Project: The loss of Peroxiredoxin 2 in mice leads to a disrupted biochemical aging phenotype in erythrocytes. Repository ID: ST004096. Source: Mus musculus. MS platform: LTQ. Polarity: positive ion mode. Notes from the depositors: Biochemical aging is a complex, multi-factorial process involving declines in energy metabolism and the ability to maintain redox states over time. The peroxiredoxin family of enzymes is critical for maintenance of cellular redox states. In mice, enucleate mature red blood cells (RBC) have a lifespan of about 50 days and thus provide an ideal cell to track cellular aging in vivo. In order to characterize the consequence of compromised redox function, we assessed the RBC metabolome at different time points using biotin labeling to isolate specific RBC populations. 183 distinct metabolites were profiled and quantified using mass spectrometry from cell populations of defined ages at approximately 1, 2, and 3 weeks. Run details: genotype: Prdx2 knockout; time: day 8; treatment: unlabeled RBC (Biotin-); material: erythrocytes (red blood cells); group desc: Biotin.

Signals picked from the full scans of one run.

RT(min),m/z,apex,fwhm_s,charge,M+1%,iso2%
5.46,634.3,1.6e5,4,1,41,-
5.46,590.3,1.4e5,2,1,50,-
5.47,458.2,2.2e5,2,1,33,-
5.47,546.3,1.5e5,2,1,39,-
5.47,502.3,1.4e5,2,1,40,-
5.47,507.4,8.9e4,2,1,45,-
5.48,307.0,1.4e6,2,1,20,4
5.48,323.6,5.1e5,2,-,-,-
5.48,365.8,4.2e5,2,1,20,-
5.48,329.3,3.6e5,3,-,-,-
5.48,414.2,1.9e5,3,1,31,18
5.48,634.7,1.5e5,3,1,43,-
5.48,463.4,1.5e5,3,-,-,-
5.48,370.1,1.2e5,2,1,36,-
5.48,470.2,1.1e5,2,-,-,-
5.48,744.4,8.4e4,5,1,60,-
5.49,813.4,1.7e5,8,-,-,-
5.49,411.5,1.2e5,9,-,-,-
5.50,835.5,1.4e5,8,1,58,-
5.51,680.1,5.7e5,4,1,58,19
5.51,663.3,4.3e5,4,1,46,-
5.51,426.1,1.3e5,7,-,-,-
5.51,679.4,1.1e5,3,-,-,-
5.51,428.1,1.0e5,3,-,-,-
5.52,722.2,3.9e5,4,1,48,15
5.52,362.0,3.7e5,3,1,28,-
5.52,814.5,9.6e4,9,1,51,-
5.52,685.5,8.9e4,3,1,41,26
5.53,367.3,8.1e4,3,-,-,-
5.53,345.2,7.9e4,3,-,-,-
5.53,361.4,9.8e4,4,-,-,-
5.54,332.0,1.8e5,2,1,18,-
5.54,356.2,1.6e5,3,1,36,-
5.55,810.9,1.6e5,3,-,-,-
5.55,243.2,7.5e4,2,-,-,-
5.56,380.2,9.3e4,2,-,-,-
5.56,292.1,7.4e4,3,-,-,-
5.57,336.2,7.7e4,2,-,-,-
5.57,806.5,7.0e5,6,1,45,-
5.57,442.2,1.2e5,2,1,34,-
